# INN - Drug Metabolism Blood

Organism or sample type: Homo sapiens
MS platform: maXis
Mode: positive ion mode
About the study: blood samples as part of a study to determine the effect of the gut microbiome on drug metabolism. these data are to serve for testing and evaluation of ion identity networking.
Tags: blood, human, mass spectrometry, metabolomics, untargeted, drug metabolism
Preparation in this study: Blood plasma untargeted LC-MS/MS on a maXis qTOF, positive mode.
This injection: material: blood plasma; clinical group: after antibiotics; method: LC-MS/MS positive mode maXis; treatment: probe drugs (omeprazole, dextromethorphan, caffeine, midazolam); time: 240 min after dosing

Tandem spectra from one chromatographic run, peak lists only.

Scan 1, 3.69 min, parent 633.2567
162.0562 0.070 | 260.0453 0.070 | 271.1485 0.070 | 299.1380 0.582 | 312.0497 0.070 | 331.1336 0.070 | 480.1038 0.067 | 528.0621 0.069 | 548.2211 0.102 | 633.2567 1.000

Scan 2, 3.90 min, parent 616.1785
145.0812 0.079 | 208.9654 0.083 | 333.1938 0.072 | 498.1561 0.213 | 535.0009 0.075 | 539.9979 0.083 | 545.3871 0.083 | 557.1595 0.224 | 558.1655 0.131 | 616.1787 1.000

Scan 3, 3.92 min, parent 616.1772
351.9638 0.047 | 480.2181 0.037 | 497.1431 0.060 | 498.1575 0.083 | 499.1579 0.056 | 540.0087 0.051 | 557.1616 0.211 | 558.1625 0.044 | 614.1797 0.074 | 616.1790 1.000

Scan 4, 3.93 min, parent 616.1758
262.9309 0.015 | 497.1359 0.021 | 498.1711 0.024 | 499.1514 0.052 | 540.0043 0.017 | 556.1734 0.016 | 557.1652 0.193 | 558.1680 0.047 | 614.1830 0.098 | 616.1762 1.000

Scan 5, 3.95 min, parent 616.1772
455.9865 0.025 | 498.1526 0.052 | 499.1467 0.043 | 500.1529 0.023 | 540.0198 0.020 | 555.1667 0.025 | 557.1656 0.176 | 558.1661 0.078 | 614.1830 0.120 | 616.1754 1.000

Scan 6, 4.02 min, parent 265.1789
135.9968 0.050 | 140.0667 0.100 | 142.9877 0.079 | 156.8867 0.057 | 219.0882 0.079 | 234.1168 0.077 | 235.9721 0.074 | 265.1799 1.000

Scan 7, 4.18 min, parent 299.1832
84.9602 0.121 | 137.9248 0.092 | 186.9700 0.133 | 211.2052 0.069 | 236.8627 0.076 | 239.1954 0.078 | 253.1792 0.073 | 258.9105 0.078 | 280.9729 0.047 | 299.1819 1.000

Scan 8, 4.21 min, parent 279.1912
80.9464 0.078 | 87.0796 0.085 | 156.8962 0.094 | 156.9708 0.078 | 157.8929 0.092 | 184.9909 0.115 | 215.9258 0.160 | 227.8669 0.078 | 268.9148 0.089 | 279.1939 1.000

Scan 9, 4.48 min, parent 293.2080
116.9308 0.069 | 168.0621 0.081 | 179.8673 0.059 | 200.1889 0.049 | 230.9053 0.109 | 275.0747 0.086 | 293.2089 1.000

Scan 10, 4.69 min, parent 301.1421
139.1097 0.129 | 140.1148 0.159 | 164.1513 0.132 | 201.0099 0.132 | 227.2012 0.135 | 247.2530 0.156 | 255.8963 0.168 | 264.0614 0.168 | 277.1203 0.132 | 301.1452 1.000

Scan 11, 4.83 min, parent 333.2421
121.1000 0.034 | 162.9067 0.020 | 183.0622 0.022 | 217.1439 0.031 | 219.8637 0.047 | 252.0092 0.037 | 255.8735 0.047 | 285.2230 0.044 | 296.2604 0.033 | 333.2423 1.000

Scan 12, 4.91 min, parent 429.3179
120.0868 0.156 | 147.0764 0.106 | 311.3094 0.118 | 313.2650 0.088 | 353.8040 0.106 | 376.3337 0.082 | 381.7652 0.097 | 382.7884 0.129 | 413.3458 0.085 | 429.3190 1.000

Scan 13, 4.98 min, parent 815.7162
183.0447 0.025 | 184.0728 1.000 | 185.0751 0.145 | 367.0399 0.028 | 429.1287 0.028 | 487.3300 0.024 | 811.6660 0.059 | 812.6110 0.061 | 812.6794 0.094 | 813.6676 0.071

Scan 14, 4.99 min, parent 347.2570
141.9797 0.067 | 160.0072 0.057 | 201.9943 0.049 | 229.9948 0.064 | 237.1847 0.062 | 277.2628 0.069 | 302.0141 0.057 | 329.2731 0.047 | 345.2802 0.071 | 347.2581 1.000

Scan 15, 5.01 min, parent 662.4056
175.1543 0.083 | 217.1083 0.117 | 297.0108 0.086 | 347.2595 0.104 | 414.2576 0.167 | 414.3003 1.000 | 415.3038 0.342 | 449.3308 0.090 | 476.1386 0.088 | 582.1397 0.106

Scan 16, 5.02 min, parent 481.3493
121.1013 0.105 | 161.1338 0.155 | 220.1428 0.111 | 251.1882 0.108 | 316.1840 0.134 | 339.2564 0.309 | 385.2103 0.102 | 429.3418 0.230 | 479.3347 0.157 | 481.3500 1.000

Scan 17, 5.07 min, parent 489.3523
153.1288 0.139 | 211.1009 0.098 | 263.2350 0.078 | 341.2476 0.130 | 431.2445 0.075 | 437.3727 0.085 | 473.3618 0.142 | 487.3369 0.323 | 487.3866 0.087 | 489.3482 1.000

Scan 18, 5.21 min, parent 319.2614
132.9864 0.118 | 177.9910 0.141 | 182.8949 0.083 | 185.0243 0.066 | 193.1870 0.109 | 197.1906 0.086 | 213.0239 0.083 | 301.0550 0.069 | 317.2123 0.095 | 319.2599 1.000

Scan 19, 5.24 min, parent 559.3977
172.0007 0.079 | 303.1917 0.076 | 403.2734 0.079 | 478.2641 0.077 | 505.3104 0.115 | 512.9581 0.065 | 523.3028 0.082 | 548.1120 0.069 | 557.3788 0.278 | 559.3934 1.000

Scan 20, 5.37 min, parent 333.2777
77.0097 0.075 | 155.9923 0.075 | 177.1662 0.062 | 179.9576 0.149 | 205.0098 0.062 | 231.1828 0.118 | 306.9102 0.106 | 333.2771 1.000

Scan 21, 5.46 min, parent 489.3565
191.1011 0.153 | 209.1134 0.405 | 211.1297 0.236 | 321.2367 0.262 | 322.2404 0.104 | 349.2351 0.111 | 415.3750 0.104 | 487.3382 0.135 | 487.3755 0.173 | 489.3563 1.000

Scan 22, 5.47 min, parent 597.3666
211.0659 0.064 | 292.2366 0.066 | 373.1875 0.189 | 375.1826 0.081 | 388.2036 0.082 | 391.1986 1.000 | 392.2022 0.201 | 393.1945 0.297 | 537.3330 0.059 | 597.3713 0.276

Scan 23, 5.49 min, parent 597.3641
142.0736 0.121 | 337.1671 0.155 | 370.1926 0.187 | 373.1903 0.190 | 391.1998 1.000 | 392.2067 0.319 | 393.1979 0.528 | 595.4368 0.162 | 595.5523 0.384 | 597.3646 0.290

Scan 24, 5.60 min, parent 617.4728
339.2453 0.063 | 353.9534 0.048 | 369.9699 0.045 | 393.9734 0.072 | 415.9749 0.051 | 455.9898 0.053 | 539.9916 0.079 | 601.4099 0.044 | 615.4624 1.000 | 617.4764 0.527

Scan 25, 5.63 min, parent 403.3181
111.1168 0.064 | 184.0780 0.056 | 233.2294 0.070 | 264.2737 0.066 | 370.4366 0.159 | 378.2776 0.060 | 379.2021 0.088 | 382.9751 0.066 | 400.3865 0.092 | 403.3217 1.000

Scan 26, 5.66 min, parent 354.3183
77.0059 0.247 | 107.0519 0.166 | 117.0752 0.166 | 251.2721 0.126 | 257.2362 0.151 | 295.2804 0.190 | 313.2986 0.235 | 331.3021 1.000 | 333.3149 0.166 | 354.3182 0.455

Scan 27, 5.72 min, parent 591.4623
279.2405 0.260 | 339.2475 0.253 | 391.3592 0.377 | 403.3586 0.231 | 435.3471 0.235 | 557.4575 0.274 | 575.4645 0.347 | 577.4919 0.289 | 589.4399 0.354 | 591.4586 1.000

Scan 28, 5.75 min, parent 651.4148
199.0013 0.123 | 299.1359 0.188 | 321.2422 0.141 | 371.1766 0.174 | 391.2077 0.233 | 393.1956 0.145 | 633.4059 0.155 | 648.4243 0.137 | 649.4674 0.145 | 651.4142 1.000

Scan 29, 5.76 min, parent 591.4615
279.2338 0.087 | 339.2492 0.161 | 391.3537 0.126 | 405.3702 0.093 | 435.3516 0.154 | 559.4717 0.160 | 577.4812 0.275 | 588.5551 0.290 | 589.4462 0.255 | 591.4591 1.000

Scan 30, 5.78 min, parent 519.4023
237.1466 0.169 | 239.1597 0.648 | 240.1620 0.096 | 247.1650 0.083 | 303.2355 0.281 | 304.2334 0.093 | 377.2683 0.344 | 501.3943 0.110 | 517.3903 0.382 | 519.4033 1.000

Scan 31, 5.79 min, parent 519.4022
239.1624 1.000 | 240.1653 0.074 | 249.2250 0.064 | 293.2170 0.048 | 303.2354 0.117 | 378.2682 0.045 | 505.4219 0.074 | 517.3560 0.043 | 517.3922 0.045 | 519.4023 0.805

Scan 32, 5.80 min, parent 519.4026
237.1474 0.030 | 239.1621 0.913 | 240.1659 0.160 | 303.2257 0.125 | 377.2661 0.066 | 487.4284 0.032 | 503.4102 0.036 | 517.2266 0.026 | 517.3909 0.102 | 519.4022 1.000

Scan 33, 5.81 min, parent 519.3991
146.9794 0.077 | 237.1413 0.084 | 239.1612 1.000 | 240.1664 0.194 | 303.2321 0.255 | 451.4013 0.066 | 503.4057 0.120 | 504.4190 0.084 | 505.4294 0.070 | 517.3884 0.184

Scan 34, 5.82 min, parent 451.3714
181.1231 0.797 | 205.1590 0.656 | 209.0148 0.640 | 209.1114 0.547 | 284.8150 0.578 | 399.3647 0.578 | 405.3820 0.687 | 415.3703 0.625 | 449.1967 0.640 | 449.3720 1.000

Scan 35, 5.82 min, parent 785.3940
125.0012 0.016 | 184.0737 1.000 | 185.0740 0.056 | 537.4733 0.012 | 615.4651 0.015 | 617.4720 0.134 | 618.4771 0.053 | 619.4919 0.026 | 781.6207 0.017 | 782.6277 0.015

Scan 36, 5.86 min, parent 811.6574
146.9853 0.020 | 184.0731 1.000 | 185.0738 0.042 | 225.0999 0.020 | 605.5480 0.026 | 624.5599 0.018 | 627.5252 0.019 | 642.4858 0.022 | 751.5227 0.026 | 807.6398 0.026

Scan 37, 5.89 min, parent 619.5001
329.9616 0.050 | 337.2359 0.082 | 338.2410 0.051 | 339.2502 0.164 | 393.9694 0.055 | 475.9891 0.054 | 540.0054 0.152 | 616.4650 0.067 | 617.4746 1.000 | 619.4911 0.749

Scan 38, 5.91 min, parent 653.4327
371.1754 0.189 | 373.1866 0.420 | 375.1826 0.189 | 391.2011 1.000 | 392.2094 0.284 | 393.1889 0.259 | 394.2083 0.124 | 537.1450 0.154 | 651.3912 0.221 | 653.4333 0.373

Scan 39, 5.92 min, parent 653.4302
221.2288 0.144 | 279.2291 0.107 | 371.1735 0.292 | 373.1916 0.196 | 391.2003 1.000 | 392.1938 0.253 | 393.1914 0.261 | 394.1961 0.164 | 651.4131 0.227 | 653.4279 0.427

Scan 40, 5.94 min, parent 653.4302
281.2463 0.172 | 299.2623 0.167 | 371.1688 0.385 | 373.1900 0.662 | 375.1802 0.363 | 391.1986 1.000 | 392.1991 0.457 | 393.1944 0.430 | 394.2020 0.176 | 653.4231 0.622

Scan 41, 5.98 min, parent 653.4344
351.1452 0.093 | 371.1708 0.093 | 373.1847 0.231 | 389.1854 0.206 | 391.1961 1.000 | 392.2043 0.332 | 393.1961 0.271 | 394.1949 0.074 | 651.4261 0.093 | 653.4264 0.342

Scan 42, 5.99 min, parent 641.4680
157.1057 0.131 | 283.2723 0.151 | 361.2305 0.885 | 556.7513 0.119 | 576.3829 0.119 | 620.4178 0.131 | 639.4241 0.218 | 639.4606 0.394 | 639.6298 0.179 | 641.4701 1.000

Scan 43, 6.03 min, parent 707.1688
114.0668 0.034 | 223.0631 0.055 | 297.0877 0.041 | 299.0628 0.040 | 356.0682 0.055 | 357.0715 0.048 | 359.0386 0.051 | 373.0929 0.053 | 448.1176 0.040 | 707.1719 1.000

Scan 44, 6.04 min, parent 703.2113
223.0625 0.666 | 266.9958 0.305 | 297.0835 0.379 | 341.0191 0.370 | 355.0695 0.808 | 356.0756 0.388 | 371.0989 1.000 | 429.0838 0.346 | 430.0804 0.405 | 445.1201 0.796

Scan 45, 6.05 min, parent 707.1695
223.0659 0.052 | 299.0705 0.032 | 356.0666 0.033 | 357.0639 0.050 | 361.0283 0.032 | 371.1094 0.038 | 372.1029 0.050 | 430.0972 0.033 | 448.1205 0.034 | 707.1699 1.000

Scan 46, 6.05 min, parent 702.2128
223.0631 0.510 | 281.0512 0.319 | 297.0849 0.348 | 299.0637 0.323 | 355.0716 1.000 | 359.0281 0.338 | 371.1053 0.875 | 372.1003 0.466 | 373.0975 0.615 | 445.1235 0.831

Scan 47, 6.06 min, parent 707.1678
225.0621 0.047 | 285.0082 0.047 | 298.0831 0.042 | 299.0764 0.039 | 355.0644 0.041 | 356.0659 0.035 | 373.0963 0.040 | 375.0903 0.040 | 431.0935 0.044 | 707.1714 1.000

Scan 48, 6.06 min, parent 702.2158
223.0646 0.321 | 281.0513 0.264 | 285.0067 0.226 | 297.0856 0.254 | 299.0542 0.204 | 355.0695 0.898 | 357.0663 0.247 | 371.0996 1.000 | 372.1026 0.397 | 445.1214 0.306

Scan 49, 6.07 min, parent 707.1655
281.0497 0.080 | 297.1076 0.049 | 299.0614 0.053 | 300.0633 0.079 | 371.0990 0.071 | 372.1051 0.119 | 430.0823 0.059 | 431.0957 0.058 | 447.1334 0.088 | 707.1686 1.000

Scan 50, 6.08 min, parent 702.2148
223.0624 0.704 | 281.0521 0.459 | 341.0197 0.398 | 355.0729 0.771 | 356.0714 0.444 | 371.1039 1.000 | 372.1060 0.373 | 429.0949 0.515 | 445.1245 0.306 | 560.5042 0.296

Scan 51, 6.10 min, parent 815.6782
184.0734 1.000 | 185.0763 0.097 | 186.0774 0.046 | 585.1493 0.020 | 627.5402 0.029 | 811.6635 0.056 | 812.6085 0.056 | 812.6661 0.076 | 813.6121 0.024 | 813.6859 0.049

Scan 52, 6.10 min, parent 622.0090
289.9395 0.092 | 339.2499 0.263 | 343.2227 0.112 | 477.9871 0.194 | 540.0120 0.294 | 558.0093 0.130 | 618.4828 0.125 | 619.4345 0.132 | 619.4941 1.000 | 620.4962 0.367

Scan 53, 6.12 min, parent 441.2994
137.1302 0.099 | 142.9377 0.093 | 174.9924 0.142 | 184.8912 0.102 | 195.0650 0.099 | 202.1333 0.090 | 267.0169 0.099 | 350.2998 0.093 | 395.9811 0.105 | 441.2975 1.000

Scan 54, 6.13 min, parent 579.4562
81.0688 0.192 | 279.2286 0.185 | 537.5263 0.176 | 541.4599 0.219 | 542.4598 0.167 | 544.4961 0.207 | 559.4744 0.219 | 576.4620 0.192 | 577.2924 0.231 | 579.4572 1.000

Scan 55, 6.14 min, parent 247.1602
94.9430 0.046 | 107.0606 0.052 | 124.0871 1.000 | 128.9620 0.048 | 148.0863 0.066 | 165.1184 0.126 | 189.1213 0.083 | 190.1153 0.044 | 205.8852 0.059 | 217.8945 0.040

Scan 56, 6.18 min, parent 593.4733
121.1062 0.149 | 281.2447 0.158 | 301.2085 0.175 | 309.3280 0.320 | 310.3127 0.191 | 327.3396 0.340 | 337.2372 0.393 | 343.2262 0.155 | 591.4604 1.000 | 593.4714 0.799

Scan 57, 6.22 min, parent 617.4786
269.9378 0.089 | 284.8156 0.077 | 337.2345 0.211 | 338.2365 0.106 | 339.2465 0.239 | 340.2517 0.085 | 540.0067 0.108 | 615.4663 0.097 | 615.5806 0.558 | 617.4753 1.000

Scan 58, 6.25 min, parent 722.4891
267.0979 0.034 | 479.2780 0.040 | 495.2634 0.061 | 551.3350 0.131 | 552.3353 0.053 | 607.3879 0.053 | 663.4567 0.160 | 664.4721 0.046 | 685.4363 1.000 | 686.4351 0.372

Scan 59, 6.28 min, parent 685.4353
665.4578 0.009 | 685.4356 1.000

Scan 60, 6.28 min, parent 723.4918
439.1989 0.020 | 495.2655 0.032 | 496.2668 0.023 | 551.3212 0.038 | 607.3945 0.075 | 663.4530 0.124 | 664.4550 0.066 | 685.4348 1.000 | 686.4384 0.357 | 687.4416 0.067

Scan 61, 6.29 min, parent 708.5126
449.1122 0.142 | 495.2571 0.153 | 551.3284 0.593 | 607.3893 0.475 | 608.3909 0.289 | 663.4487 1.000 | 664.4561 0.867 | 665.4549 0.168 | 705.4760 0.153 | 708.5110 0.876

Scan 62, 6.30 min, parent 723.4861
439.2083 0.040 | 495.2658 0.053 | 551.3259 0.072 | 607.3874 0.069 | 608.3958 0.032 | 663.4548 0.121 | 664.4555 0.057 | 685.4367 1.000 | 686.4402 0.251 | 687.4377 0.047

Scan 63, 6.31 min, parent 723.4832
495.2671 0.046 | 551.3320 0.080 | 552.3261 0.034 | 607.3895 0.051 | 663.4515 0.159 | 664.4578 0.099 | 665.4610 0.033 | 685.4366 1.000 | 686.4417 0.351 | 687.4426 0.064

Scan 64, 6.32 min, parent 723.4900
495.2634 0.044 | 551.3322 0.056 | 607.3969 0.037 | 608.3973 0.036 | 663.4525 0.177 | 664.4565 0.050 | 665.4531 0.015 | 685.4353 1.000 | 686.4426 0.310 | 687.4397 0.048

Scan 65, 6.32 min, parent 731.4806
228.2796 0.047 | 240.8748 0.040 | 618.4131 0.040 | 684.4932 0.043 | 685.4277 0.054 | 686.4340 0.395 | 687.4446 1.000 | 688.4503 0.238 | 705.2366 0.041 | 728.4788 0.056

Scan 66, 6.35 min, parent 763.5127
101.0708 1.000 | 184.0742 0.833 | 278.2105 0.071 | 506.7261 0.069 | 510.3863 0.105 | 549.1093 0.071 | 663.4742 0.083 | 664.3265 0.110 | 759.6151 0.073 | 760.5879 0.178

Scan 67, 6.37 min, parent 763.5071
101.0715 1.000 | 184.0752 0.879 | 206.8740 0.130 | 363.2054 0.096 | 378.1735 0.139 | 570.3094 0.096 | 598.9288 0.093 | 687.3776 0.102 | 704.6032 0.099 | 760.5815 0.196

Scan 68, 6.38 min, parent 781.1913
124.0874 0.065 | 184.0733 0.183 | 297.0797 0.067 | 355.0698 0.100 | 357.0598 0.077 | 371.1009 0.196 | 373.1004 0.136 | 430.0931 0.079 | 663.4596 0.066 | 781.1880 1.000

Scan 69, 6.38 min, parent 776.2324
184.0756 0.225 | 223.0679 0.263 | 266.9983 0.296 | 281.0491 0.405 | 355.0706 1.000 | 359.0313 0.435 | 371.1012 0.973 | 372.1018 0.240 | 373.1042 0.237 | 445.1220 0.272

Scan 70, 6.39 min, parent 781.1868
184.0726 0.115 | 297.0788 0.090 | 355.0690 0.073 | 356.0711 0.150 | 357.0669 0.074 | 371.1028 0.143 | 372.0957 0.069 | 373.1023 0.156 | 445.1169 0.071 | 781.1895 1.000

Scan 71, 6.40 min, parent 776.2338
223.0627 0.388 | 297.0825 0.500 | 299.0610 0.521 | 355.0710 1.000 | 356.0717 0.378 | 371.1011 0.868 | 372.0979 0.415 | 373.0962 0.373 | 429.0876 0.309 | 445.1174 0.476

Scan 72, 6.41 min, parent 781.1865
124.0886 0.054 | 184.0756 0.053 | 297.0804 0.064 | 299.0640 0.055 | 355.0717 0.116 | 371.1007 0.095 | 372.1044 0.084 | 373.0964 0.078 | 446.1296 0.057 | 781.1893 1.000

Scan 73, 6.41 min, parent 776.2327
281.0541 0.274 | 299.0665 0.538 | 355.0708 0.841 | 357.0698 0.326 | 359.0300 0.402 | 371.1017 1.000 | 372.1017 0.510 | 373.0990 0.363 | 429.0962 0.287 | 445.1185 0.575

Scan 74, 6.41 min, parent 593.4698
299.2570 0.163 | 309.3255 0.348 | 310.3102 1.000 | 311.3129 0.433 | 315.1914 0.126 | 317.2115 0.144 | 327.3406 0.563 | 328.3370 0.130 | 329.3626 0.141 | 339.2549 0.422

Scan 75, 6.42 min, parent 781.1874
184.0733 0.156 | 299.0623 0.068 | 356.0740 0.105 | 357.0739 0.087 | 371.1005 0.118 | 371.1266 0.090 | 372.1021 0.082 | 431.0834 0.116 | 447.1246 0.069 | 781.1865 1.000

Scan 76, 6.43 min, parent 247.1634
124.0876 1.000 | 125.0922 0.126 | 165.1106 0.038 | 217.8837 0.034 | 232.8718 0.046

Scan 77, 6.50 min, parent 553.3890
158.9644 0.056 | 216.0685 0.042 | 222.2300 0.045 | 299.3098 0.045 | 311.3022 0.053 | 373.2368 0.041 | 519.2556 0.041 | 550.6294 1.000 | 551.3535 0.063 | 551.6358 0.499

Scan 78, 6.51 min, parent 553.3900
278.2401 0.048 | 283.2856 0.068 | 284.0837 0.051 | 326.8674 0.057 | 333.2992 0.051 | 369.1132 0.064 | 550.6268 1.000 | 551.5329 0.080 | 551.6328 0.470 | 553.3914 0.109

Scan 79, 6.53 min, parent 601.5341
140.9590 0.103 | 167.0409 0.111 | 179.1195 0.098 | 294.9462 0.109 | 312.3363 0.101 | 319.2202 0.119 | 321.2402 0.150 | 459.3429 0.271 | 598.5481 0.119 | 601.5254 1.000

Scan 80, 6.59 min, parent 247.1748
80.9470 0.085 | 124.0591 0.029 | 124.0857 1.000 | 125.0855 0.055 | 148.0868 0.133 | 165.1123 0.052 | 189.1227 0.066 | 206.1403 0.221 | 236.8900 0.071

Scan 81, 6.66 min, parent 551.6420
216.0988 0.750 | 237.1105 0.653 | 258.8223 0.769 | 260.8512 0.577 | 346.7925 0.653 | 388.2448 1.000 | 485.7955 0.653 | 493.2186 0.923 | 521.1439 0.635 | 549.6075 0.615

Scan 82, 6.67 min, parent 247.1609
80.9483 0.104 | 124.0869 1.000 | 125.0898 0.269 | 148.0862 0.045 | 190.9111 0.045 | 206.1447 0.116 | 212.8778 0.042 | 219.8485 0.048 | 235.8906 0.047 | 247.1642 0.059

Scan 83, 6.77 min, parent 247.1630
80.9478 0.163 | 107.9668 0.076 | 124.0870 1.000 | 125.0899 0.122 | 148.0931 0.083 | 162.9013 0.073 | 163.1119 0.067 | 164.9697 0.101 | 189.1203 0.085 | 206.1397 0.069

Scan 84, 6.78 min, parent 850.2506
297.0860 0.224 | 299.0630 0.388 | 355.0701 1.000 | 356.0730 0.337 | 359.0246 0.236 | 371.1009 0.829 | 373.0894 0.317 | 429.0833 0.298 | 445.1248 0.335 | 447.1305 0.236

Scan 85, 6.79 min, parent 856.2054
191.0012 0.077 | 299.0637 0.136 | 355.0724 0.184 | 356.0750 0.081 | 357.0786 0.138 | 361.0268 0.084 | 371.0891 0.155 | 373.0997 0.087 | 430.0915 0.072 | 856.2066 1.000

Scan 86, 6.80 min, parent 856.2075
299.0669 0.096 | 343.0172 0.079 | 355.0706 0.241 | 356.0752 0.122 | 357.0716 0.200 | 371.0814 0.093 | 372.1058 0.090 | 373.1035 0.124 | 504.1103 0.078 | 856.2094 1.000

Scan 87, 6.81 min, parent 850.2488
281.0507 0.262 | 297.0783 0.368 | 355.0692 0.945 | 356.0760 0.345 | 371.1036 1.000 | 429.0903 0.285 | 445.1206 0.713 | 446.1190 0.355 | 447.1235 0.253 | 503.1096 0.285

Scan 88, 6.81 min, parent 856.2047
355.0694 0.161 | 357.0652 0.261 | 358.0719 0.110 | 372.0952 0.156 | 373.0979 0.281 | 376.0870 0.091 | 430.0931 0.087 | 431.0837 0.085 | 505.1078 0.089 | 856.2050 1.000

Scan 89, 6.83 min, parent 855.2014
299.0602 0.117 | 355.0695 0.342 | 356.0697 0.354 | 357.0835 0.132 | 371.1014 0.245 | 372.1107 0.210 | 373.1013 0.241 | 445.1299 0.138 | 447.1248 0.183 | 855.2019 1.000

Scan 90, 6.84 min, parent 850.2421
138.9127 0.168 | 297.0832 0.288 | 299.0627 0.360 | 355.0659 0.811 | 357.0760 0.219 | 371.1018 1.000 | 372.1003 0.291 | 445.1265 0.580 | 446.1148 0.219 | 504.1115 0.174

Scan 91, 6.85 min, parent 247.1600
80.9462 0.150 | 124.0856 1.000 | 125.0808 0.111 | 125.0979 0.080 | 148.0833 0.072 | 163.9711 0.078 | 165.1057 0.072 | 204.9211 0.063 | 219.8835 0.063 | 230.1467 0.078

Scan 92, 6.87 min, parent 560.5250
90.9796 0.510 | 223.8938 1.000 | 276.7321 0.510 | 280.8923 0.921 | 283.2850 0.804 | 295.1649 0.510 | 309.3267 0.667 | 327.3467 0.529 | 418.1618 0.471 | 526.4294 0.529

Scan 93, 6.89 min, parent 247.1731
80.9465 0.065 | 124.0878 1.000 | 125.0883 0.046 | 130.0899 0.054 | 162.9077 0.035 | 163.9726 0.040 | 222.8642 0.043 | 232.8477 0.036 | 235.8941 0.066 | 247.1693 0.151

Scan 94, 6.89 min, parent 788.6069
184.0735 1.000 | 185.0718 0.210 | 219.0644 0.106 | 276.0483 0.081 | 397.7476 0.094 | 400.0474 0.081 | 433.9791 0.131 | 454.9604 0.086 | 551.3211 0.069 | 788.6130 0.719

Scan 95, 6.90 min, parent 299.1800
87.0429 0.338 | 90.9778 0.530 | 132.9840 1.000 | 133.0872 0.456 | 182.1624 0.485 | 219.0574 0.353 | 252.9800 0.456 | 253.1885 0.559 | 257.1099 0.427 | 261.0359 0.338

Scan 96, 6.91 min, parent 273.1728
128.1425 0.525 | 132.9859 0.458 | 144.0203 0.542 | 198.9680 0.847 | 229.1328 0.424 | 269.8278 0.373 | 271.3184 1.000

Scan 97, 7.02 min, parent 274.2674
82.9431 0.543 | 132.9869 0.717 | 255.0674 0.717 | 256.2670 0.413 | 269.9458 0.457 | 272.2660 1.000

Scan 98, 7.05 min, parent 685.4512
80.9475 0.549 | 226.2139 0.687 | 243.1247 0.549 | 319.2236 0.687 | 370.3545 0.647 | 397.2109 0.608 | 477.3153 0.784 | 521.7755 0.667 | 619.9250 0.706 | 683.4493 1.000

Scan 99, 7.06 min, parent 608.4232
82.9460 0.087 | 242.8507 0.100 | 256.8186 0.097 | 322.2791 0.100 | 454.9991 0.087 | 518.9473 0.097 | 571.4084 0.094 | 605.4448 0.146 | 606.6635 0.123 | 608.4246 1.000

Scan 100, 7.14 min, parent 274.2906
107.9665 0.591 | 121.9688 1.000 | 208.9200 0.727 | 254.2445 0.727 | 255.2496 0.455 | 256.2643 0.432 | 271.3158 0.796

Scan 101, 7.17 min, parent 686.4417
139.0706 0.074 | 161.0156 0.068 | 298.2841 0.072 | 319.2208 0.154 | 320.8640 0.068 | 356.0838 0.082 | 385.2231 0.072 | 408.8770 0.080 | 461.0079 0.070 | 686.4383 1.000

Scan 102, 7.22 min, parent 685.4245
101.0695 0.030 | 107.9665 0.032 | 116.9528 0.031 | 184.8867 0.039 | 200.8878 0.035 | 316.8484 0.030 | 400.7067 0.032 | 465.0269 0.044 | 541.3671 0.033 | 685.4330 1.000

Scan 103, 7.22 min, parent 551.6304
80.9479 0.129 | 144.0495 0.051 | 212.9571 0.060 | 217.1604 0.044 | 298.3509 0.066 | 333.7641 0.057 | 489.3326 0.041 | 489.8790 0.048 | 549.4769 0.045 | 551.6309 1.000

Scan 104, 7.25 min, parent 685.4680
176.1893 0.491 | 205.9793 0.474 | 313.7949 0.737 | 345.8037 0.491 | 355.0658 0.491 | 457.2784 0.632 | 508.8156 0.474 | 626.6074 0.649 | 664.0184 0.491 | 683.4370 1.000

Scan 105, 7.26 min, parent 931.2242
356.0852 0.098 | 360.0625 0.118 | 371.1024 0.130 | 373.1978 0.092 | 374.1122 0.166 | 446.1171 0.101 | 695.9906 0.112 | 927.2689 0.104 | 929.2203 1.000 | 931.2258 0.681

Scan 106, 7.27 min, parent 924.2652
223.0644 0.268 | 281.0529 0.401 | 285.0059 0.268 | 355.0727 0.909 | 356.0745 0.398 | 371.1007 0.761 | 372.0983 0.461 | 429.0880 1.000 | 445.1353 0.444 | 924.2747 0.275

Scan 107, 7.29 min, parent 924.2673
299.0620 0.259 | 341.0202 0.272 | 355.0704 1.000 | 356.0741 0.426 | 371.1016 0.839 | 372.1026 0.289 | 373.0876 0.259 | 429.0900 0.338 | 430.0949 0.239 | 445.1193 0.371

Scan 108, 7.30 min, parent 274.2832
121.1035 1.000 | 206.8976 0.889 | 217.0791 0.861 | 232.1212 0.722 | 255.2529 0.695

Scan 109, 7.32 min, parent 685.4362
180.8731 0.059 | 255.0602 0.070 | 255.2290 0.064 | 463.4088 0.042 | 551.9933 0.044 | 682.6729 0.044 | 682.8068 0.042 | 683.3865 0.083 | 683.4276 0.061 | 685.4352 1.000

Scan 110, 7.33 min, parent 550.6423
157.0212 0.640 | 190.9070 0.600 | 191.8947 0.660 | 261.9001 0.600 | 298.3465 1.000 | 342.6906 0.640 | 352.8531 0.580 | 383.1755 0.640 | 384.8513 0.580 | 393.8322 0.580

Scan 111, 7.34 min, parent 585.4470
111.0801 0.095 | 156.9965 0.104 | 250.9010 0.147 | 280.2695 0.101 | 309.1413 0.098 | 351.0067 0.092 | 399.0487 0.098 | 417.7695 0.084 | 472.3279 0.187 | 585.4512 1.000

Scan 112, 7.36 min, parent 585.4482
148.0107 0.082 | 190.9034 0.178 | 380.7574 0.073 | 415.0257 0.073 | 457.2547 0.080 | 512.6940 0.075 | 529.3898 0.094 | 582.5856 0.115 | 583.5162 0.087 | 585.4484 1.000

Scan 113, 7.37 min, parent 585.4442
158.9666 0.068 | 175.0732 0.097 | 218.9390 0.073 | 220.9620 0.114 | 222.9771 0.075 | 249.9056 0.085 | 393.7823 0.073 | 502.9449 0.075 | 583.4974 0.073 | 585.4526 1.000

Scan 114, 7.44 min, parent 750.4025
191.1420 0.080 | 242.8436 0.078 | 387.2054 0.078 | 679.7191 0.072 | 693.3599 0.150 | 709.3790 1.000 | 710.3784 0.209 | 711.3832 0.250 | 712.3892 0.124 | 713.3819 0.076
